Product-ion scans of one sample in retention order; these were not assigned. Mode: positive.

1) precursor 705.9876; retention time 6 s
230.993|0.049
412.374|0.060
449.924|0.041
491.962|0.069
514.778|0.066
519.983|0.038
530.890|0.075
538.018|0.055
540.014|0.083
541.087|0.057
549.881|0.041
560.366|0.082
562.021|0.074
578.818|0.054
582.016|0.047
588.139|0.032
597.947|0.056
599.010|0.033
600.506|0.083
602.020|0.111
603.028|0.049
603.058|0.086
615.167|0.032
618.161|0.056
620.945|0.050
622.022|0.040
644.011|1.000
645.017|0.222
646.006|0.088
648.718|0.050
657.977|0.075
664.337|0.052
685.973|0.075
690.013|0.057
690.703|0.050
705.981|0.220

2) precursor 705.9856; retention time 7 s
84.907|0.106
294.939|0.092
311.946|0.070
331.879|0.044
339.232|0.073
377.051|0.074
385.886|0.047
393.964|0.049
453.702|0.049
489.921|0.063
519.462|0.052
522.005|0.084
523.830|0.073
532.368|0.100
540.846|0.062
557.162|0.057
562.011|0.057
565.380|0.084
565.839|0.074
576.876|0.047
582.016|0.049
602.026|0.136
603.006|0.076
620.792|0.044
622.036|0.096
642.932|0.088
644.008|1.000
644.134|0.071
644.599|0.041
645.010|0.077
647.710|0.058
648.723|0.041
685.959|0.092
686.995|0.066
687.997|0.066
705.979|0.316

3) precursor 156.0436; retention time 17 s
109.039|0.130
110.070|0.182
112.054|0.423
140.145|0.153
156.042|1.000

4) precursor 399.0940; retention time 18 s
124.937|0.070
136.087|0.084
158.941|0.074
170.058|0.096
175.054|0.064
175.125|0.073
180.902|1.000
191.052|0.093
196.025|0.118
200.979|0.064
203.052|0.134
205.060|0.091
216.881|0.074
217.032|0.234
217.067|0.107
218.870|0.070
219.026|0.868
220.029|0.173
220.995|0.084
221.075|0.110
240.998|0.091
242.000|0.076
252.918|0.078
256.956|0.080
263.102|0.081
282.131|0.118
282.852|0.073
284.842|0.086
299.148|0.086
300.864|0.122
301.012|0.157
302.861|0.104
303.078|0.067
308.126|0.077
337.054|0.068
381.123|0.065

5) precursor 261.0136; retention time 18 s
97.030|0.392
98.984|1.000
101.025|0.184
105.112|0.163
109.026|0.194
110.974|0.246
118.085|0.174
123.043|0.191
127.039|0.191
140.068|0.201
141.993|0.160
142.947|0.198
145.046|0.458
145.107|0.226
146.056|0.194
158.169|0.156
160.919|0.142
161.043|0.146
163.052|0.194
164.927|0.882
184.072|0.264
191.030|0.184
203.054|0.434
216.009|0.198
219.015|0.132
220.895|0.198
220.936|0.184
225.031|0.156
229.029|0.764
232.041|0.174
243.049|0.201
244.049|0.184
244.904|0.177
246.096|0.146
246.118|0.149
259.162|0.160

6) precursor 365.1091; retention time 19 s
111.045|0.059
127.089|0.053
136.932|0.042
140.065|0.042
142.946|0.033
143.031|0.035
169.091|0.051
175.122|0.040
180.895|0.033
183.067|0.034
184.057|0.053
185.052|0.088
188.034|0.040
200.988|0.042
202.016|0.038
203.050|0.123
204.055|0.039
205.054|0.037
206.061|0.043
222.124|0.040
247.045|0.037
247.093|0.040
250.269|0.040
256.975|0.034
266.070|0.044
266.168|0.044
268.070|0.051
270.890|0.047
274.980|0.037
297.066|0.041
316.987|0.047
321.015|0.149
326.977|0.038
335.004|0.079
363.157|0.042
365.105|1.000

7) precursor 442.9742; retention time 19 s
115.038|0.105
127.042|0.084
142.946|0.137
143.034|0.088
144.956|0.075
158.994|0.074
164.929|0.732
165.935|0.084
170.027|0.084
178.938|0.083
200.137|0.091
201.039|0.131
203.050|0.087
225.013|0.092
225.040|0.077
229.036|0.169
244.897|0.202
261.010|0.270
261.056|1.000
262.060|0.164
262.905|0.477
263.007|0.131
265.021|0.094
266.074|0.077
266.892|0.081
273.138|0.078
284.026|0.075
309.952|0.078
323.012|0.081
345.995|0.077
347.103|0.077
348.966|0.094
399.094|0.075
402.772|0.090
422.981|0.074
441.299|0.077

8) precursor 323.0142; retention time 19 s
97.026|0.075
112.048|0.042
115.953|0.043
122.919|0.052
124.936|0.169
127.040|0.052
136.945|0.050
137.047|0.046
142.947|1.000
143.031|0.046
144.957|0.048
145.051|0.102
148.059|0.050
149.941|0.046
150.124|0.045
154.939|0.044
160.957|0.048
163.058|0.078
186.981|0.040
189.041|0.040
195.112|0.044
196.954|0.040
199.976|0.047
200.103|0.055
203.054|0.104
211.024|0.043
214.942|0.048
219.964|0.042
225.082|0.040
228.977|0.044
233.982|0.094
234.899|0.048
244.982|0.050
259.059|0.048
286.982|0.074
306.120|0.044

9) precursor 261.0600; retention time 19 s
97.030|0.127
98.984|1.000
99.044|0.235
100.988|0.084
104.993|0.095
110.074|0.079
111.051|0.095
127.035|0.083
136.075|0.088
145.048|0.442
145.895|0.109
146.053|0.108
160.926|0.092
163.060|0.140
164.927|0.084
167.022|0.124
168.975|0.090
173.043|0.084
178.821|0.109
181.093|0.101
198.086|0.083
203.050|0.163
215.898|0.086
216.085|0.092
220.998|0.108
222.014|0.106
229.030|0.515
230.038|0.092
240.931|0.102
242.110|0.109
243.039|0.090
246.096|0.079
256.943|0.109
259.111|0.084
259.133|0.102
261.058|0.962

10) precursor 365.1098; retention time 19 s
118.921|0.034
122.022|0.032
129.066|0.035
136.932|0.033
142.937|0.034
143.031|0.036
168.028|0.041
169.060|0.041
170.042|0.041
185.038|0.107
185.119|0.035
186.027|0.043
188.027|0.036
196.952|0.036
199.982|0.047
203.051|0.134
227.944|0.038
230.056|0.040
231.035|0.039
231.968|0.045
245.943|0.043
247.046|0.036
249.099|0.036
256.971|0.038
261.117|0.040
265.123|0.034
267.074|0.036
268.012|0.035
274.976|0.047
281.987|0.041
316.997|0.043
321.012|0.132
322.026|0.040
324.018|0.048
329.132|0.047
365.105|1.000

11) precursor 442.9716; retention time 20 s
109.024|0.129
116.067|0.105
127.120|0.105
130.049|0.105
135.007|0.107
136.935|0.101
145.051|0.224
162.044|0.132
163.072|0.110
164.057|0.121
164.923|0.173
177.008|0.118
182.897|0.114
196.960|0.136
225.037|0.094
243.046|0.094
246.065|0.127
251.896|0.107
260.108|0.132
261.004|0.097
261.057|1.000
262.058|0.312
262.899|0.204
266.076|0.112
279.039|0.107
285.897|0.094
296.925|0.097
339.063|0.116
347.106|0.097
351.036|0.125
353.943|0.096
354.949|0.103
365.851|0.112
425.974|0.096
426.932|0.094
441.086|0.094

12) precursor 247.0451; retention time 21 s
114.090|0.255
115.023|0.264
118.088|0.255
119.016|0.310
120.080|0.320
122.954|0.361
122.976|0.264
130.079|0.301
131.020|0.269
132.970|0.334
133.984|0.278
136.933|0.625
142.948|0.278
152.025|0.292
152.057|0.278
156.039|0.310
158.993|0.551
164.037|0.296
165.905|0.269
169.006|0.306
170.990|0.269
172.957|0.394
182.029|0.292
185.062|0.292
191.019|0.273
196.970|0.310
200.040|1.000
200.094|0.273
200.142|0.306
200.920|0.278
202.038|0.338
204.015|0.347
205.028|0.315
211.108|0.264
221.066|0.394
245.130|0.259

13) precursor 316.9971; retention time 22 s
118.919|0.101
128.984|0.117
134.044|0.093
135.000|0.104
135.111|0.111
136.070|0.093
136.930|1.000
141.965|0.108
146.024|0.109
154.012|0.093
154.940|0.594
161.013|0.160
172.951|0.224
180.954|0.103
181.018|0.119
189.126|0.122
190.961|0.114
196.047|0.091
198.964|0.103
218.099|0.093
222.045|0.134
224.980|0.103
226.959|0.555
228.979|0.253
229.032|0.137
229.963|0.114
231.044|0.096
232.972|0.101
244.971|0.747
246.978|0.144
262.985|0.220
267.181|0.091
270.097|0.096
270.926|0.150
276.123|0.106
315.171|0.099

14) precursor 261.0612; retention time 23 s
89.991|0.052
100.021|0.060
118.975|0.059
123.020|0.057
123.045|0.064
128.994|0.053
130.050|0.231
131.006|0.083
132.102|0.151
144.014|0.062
145.045|0.049
159.033|0.061
163.057|0.055
164.027|0.050
164.904|0.051
165.004|0.050
169.024|0.058
172.971|0.057
178.010|0.054
185.032|0.071
185.918|0.055
193.054|0.051
196.016|0.049
197.089|0.072
198.075|0.057
214.124|0.094
222.946|0.061
229.031|0.588
237.016|0.076
238.934|0.055
239.950|0.056
240.990|0.054
243.046|0.058
245.065|0.062
259.040|0.086
261.058|1.000

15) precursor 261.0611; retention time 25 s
110.011|0.154
110.972|0.156
119.956|0.147
128.024|0.176
129.097|0.144
130.048|0.332
131.052|0.161
132.101|0.926
138.971|0.250
139.004|0.137
140.069|0.163
141.016|1.000
141.950|0.137
142.950|0.221
142.986|0.161
144.955|0.178
145.046|0.260
146.997|0.139
148.020|0.151
156.978|0.139
160.997|0.159
164.920|0.137
165.055|0.149
196.089|0.163
197.102|0.176
201.033|0.161
203.118|0.180
216.978|0.163
223.029|0.137
223.071|0.137
229.029|0.562
230.032|0.139
243.045|0.337
243.070|0.159
254.080|0.171
259.043|0.726

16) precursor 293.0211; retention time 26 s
120.943|0.073
128.105|0.070
132.100|0.136
138.971|0.104
140.104|0.075
144.066|0.116
144.955|0.139
148.956|0.076
156.978|0.116
167.007|0.133
167.084|0.077
167.998|0.081
168.066|0.186
179.031|0.084
185.018|0.083
188.008|0.078
190.961|0.079
191.016|0.078
193.001|0.124
207.939|0.078
210.112|0.070
212.121|0.071
226.017|0.089
226.988|0.075
230.138|0.203
231.140|0.120
237.156|0.073
247.011|0.073
257.008|0.109
257.160|0.081
258.133|0.166
268.090|0.070
272.964|0.092
274.904|0.072
276.142|1.000
277.145|0.230

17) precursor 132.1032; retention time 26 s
103.055|0.081
118.921|0.061
130.158|0.068
132.101|1.000

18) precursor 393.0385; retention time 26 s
110.972|0.032
111.978|0.027
113.129|0.028
125.102|0.029
135.973|0.027
138.969|0.138
142.951|0.032
143.949|0.044
147.041|0.036
149.021|0.053
156.980|0.833
157.986|0.061
159.001|0.031
164.986|0.027
174.991|0.632
175.997|0.068
193.002|0.360
194.016|0.040
197.089|0.059
216.017|0.045
235.000|0.036
239.044|0.029
246.933|0.028
256.995|0.049
261.073|0.037
272.044|0.033
275.006|1.000
276.011|0.134
277.014|0.035
277.998|0.028
293.017|0.395
294.022|0.034
294.927|0.040
307.078|0.040
320.177|0.031
357.798|0.031

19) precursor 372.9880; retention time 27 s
123.031|0.127
132.102|0.240
133.103|0.132
136.931|0.408
138.967|0.200
154.940|0.494
156.980|1.000
167.027|0.111
172.948|0.169
174.991|0.463
193.000|0.318
199.107|0.107
211.010|0.116
223.978|0.147
227.073|0.114
236.946|0.123
242.057|0.114
244.125|0.109
252.990|0.127
253.080|0.123
254.023|0.116
254.955|0.762
265.084|0.114
272.965|0.888
273.981|0.109
275.005|0.457
290.971|0.191
291.983|0.140
293.020|0.136
295.982|0.142
301.157|0.114
311.074|0.113
312.948|0.123
314.982|0.123
336.111|0.125
358.024|0.116

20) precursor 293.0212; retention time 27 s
97.030|0.085
126.054|0.080
132.099|0.205
138.051|0.138
138.981|0.108
143.056|0.084
144.068|0.086
146.005|0.093
152.108|0.079
156.066|0.079
156.979|0.308
158.024|0.080
158.996|0.080
166.059|0.079
166.123|0.082
168.063|0.079
168.101|0.076
169.102|0.079
172.951|0.212
174.989|0.255
193.968|0.080
212.126|0.176
230.137|0.407
230.991|0.081
248.149|0.115
249.030|0.114
249.162|0.076
258.132|0.408
259.138|0.104
265.019|0.080
269.097|0.077
275.005|0.138
276.004|0.109
276.143|1.000
277.150|0.172
290.975|0.076

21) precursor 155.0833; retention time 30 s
93.045|0.060
95.025|0.028
98.056|0.050
99.089|0.038
102.940|0.055
111.058|0.049
118.919|0.052
120.065|0.046
126.074|0.037
127.086|0.184
128.980|0.025
136.929|0.091
137.072|0.102
155.081|1.000

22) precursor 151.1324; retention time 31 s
91.052|0.037
99.052|0.037
108.083|0.037
110.969|0.038
113.966|0.024
116.988|0.022
117.064|0.033
118.061|0.027
118.921|0.029
118.999|0.040
119.071|0.037
120.079|0.109
122.095|0.034
127.003|0.023
127.084|0.026
132.001|0.058
132.984|0.028
133.012|0.041
134.058|0.034
134.097|0.384
135.053|0.038
135.104|1.000
135.822|0.030
136.108|0.123
136.933|0.050
140.003|0.038
145.926|0.039
148.113|0.046
151.128|0.380

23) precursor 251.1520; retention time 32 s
98.987|0.113
110.071|0.135
117.010|0.078
122.097|0.083
125.069|0.203
126.958|0.089
127.992|0.092
130.054|0.089
132.915|0.084
136.057|0.102
138.067|0.095
142.998|0.078
146.995|0.077
155.080|0.259
167.119|0.159
167.996|0.098
174.998|0.117
175.117|0.081
178.133|0.092
182.953|0.078
183.918|0.077
191.005|0.081
194.123|0.113
195.113|1.000
196.936|0.098
203.967|0.092
204.115|0.081
212.142|0.099
213.012|0.095
217.007|0.084
231.102|0.129
235.021|0.083
235.104|0.081
235.956|0.090
237.137|0.077
251.150|0.720

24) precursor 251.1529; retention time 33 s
98.059|0.156
105.075|0.136
110.069|0.397
111.076|0.125
129.111|0.132
134.056|0.094
137.103|0.114
148.078|0.112
151.040|0.103
156.031|0.121
158.976|0.098
160.009|0.105
165.921|0.112
166.053|0.107
167.116|0.299
174.990|0.101
178.129|0.091
181.953|0.111
184.905|0.101
184.967|0.098
185.978|0.098
194.128|0.101
195.113|0.678
199.852|0.094
202.067|0.094
207.068|0.111
208.106|0.134
217.949|0.121
227.117|0.100
228.790|0.132
233.018|0.112
233.912|0.098
241.030|0.091
249.086|0.091
249.137|0.111
251.149|1.000

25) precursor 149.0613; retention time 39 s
94.071|0.037
103.053|0.029
104.007|0.026
104.061|0.036
105.069|0.039
106.066|0.037
107.069|0.050
108.989|0.044
115.972|0.020
120.079|0.074
121.081|0.036
122.093|0.031
124.018|0.041
126.965|0.030
132.002|0.067
132.061|0.036
133.989|0.024
134.096|0.563
135.103|1.000
136.052|0.021
136.106|0.044
136.930|0.033
140.006|0.024
143.877|0.028
146.981|0.040
147.087|0.037

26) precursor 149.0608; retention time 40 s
89.938|0.024
93.068|0.031
94.065|0.023
98.979|0.027
103.051|0.065
103.065|0.025
105.068|0.025
106.061|0.025
107.071|0.020
109.099|0.022
110.006|0.030
115.050|0.021
116.969|0.022
118.923|0.022
120.081|0.119
122.094|0.025
131.052|0.031
132.003|0.039
134.096|0.366
135.104|1.000
136.104|0.066

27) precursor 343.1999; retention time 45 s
108.054|0.148
127.086|0.221
129.102|0.275
130.063|0.132
144.992|0.122
155.082|0.136
163.075|0.151
176.997|0.118
181.098|0.104
185.967|0.153
187.106|1.000
188.112|0.113
198.975|0.144
201.872|0.118
228.114|0.144
229.040|0.111
244.127|0.409
268.132|0.134
276.954|0.132
278.024|0.144
280.066|0.120
281.099|0.174
282.014|0.125
284.053|0.205
293.059|0.115
296.109|0.125
298.945|0.141
299.062|0.120
300.299|0.101
300.875|0.127
301.141|0.146
302.988|0.118
315.075|0.120
323.037|0.151
325.187|0.141
331.117|0.108

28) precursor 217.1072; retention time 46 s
103.041|0.108
110.982|0.104
111.118|0.096
113.964|0.082
121.064|0.100
128.989|0.070
130.997|0.086
135.924|0.062
136.934|0.215
138.918|0.068
148.973|0.092
154.939|0.125
155.004|0.145
156.888|0.094
158.923|0.092
159.029|0.131
165.004|0.133
172.114|0.090
173.105|0.122
173.818|0.054
174.904|0.110
174.987|0.076
179.146|0.088
193.002|0.094
193.187|0.078
197.095|0.102
203.067|0.110
204.046|0.090
210.897|0.082
213.012|0.086
213.946|0.124
217.105|1.000

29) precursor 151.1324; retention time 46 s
92.046|0.041
94.063|0.038
103.950|0.032
105.069|0.021
108.081|0.047
108.991|0.045
109.074|0.043
110.041|0.052
111.114|0.051
112.006|0.027
114.969|0.045
116.975|0.040
118.063|0.046
118.914|0.032
120.078|0.116
121.040|0.044
121.083|0.049
128.987|0.040
132.005|0.067
134.096|0.321
135.037|0.035
135.103|1.000
136.024|0.034
136.107|0.166
136.926|0.035
137.114|0.038
143.000|0.043
148.112|0.040
151.132|0.430

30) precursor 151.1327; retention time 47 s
90.942|0.044
90.980|0.055
92.053|0.064
104.051|0.041
105.066|0.116
106.056|0.046
110.010|0.116
111.968|0.049
112.016|0.042
115.029|0.069
115.051|0.056
118.061|0.059
118.921|0.038
119.965|0.052
120.081|0.163
122.095|0.049
132.000|0.103
134.051|0.041
134.095|0.560
135.104|1.000
135.127|0.045
136.107|0.132
149.121|0.031
151.130|0.238

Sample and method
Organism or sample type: Actinomyces naeslundii
MS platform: maXis
Preparation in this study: Biofilm cultures extracted with ethyl acetate, then acetonitrile/methanol; UHPLC Kinetex C18 column, Bruker maXis qTOF, ESI positive mode, m/z 100-2000, data-dependent MS/MS.
Study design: Oral bacterial isolate Actinomyces naeslundii was grown anaerobically in SHI medium and sampled at several time points to profile secreted peptidic small molecules by LC-MS/MS. The design compares extracts at different growth times, with two replicates each.
Time: 5 h
Material: bacterial culture extract
Medium: SHI medium
Study: Actinomyces naeslundi oral isolate
Accession: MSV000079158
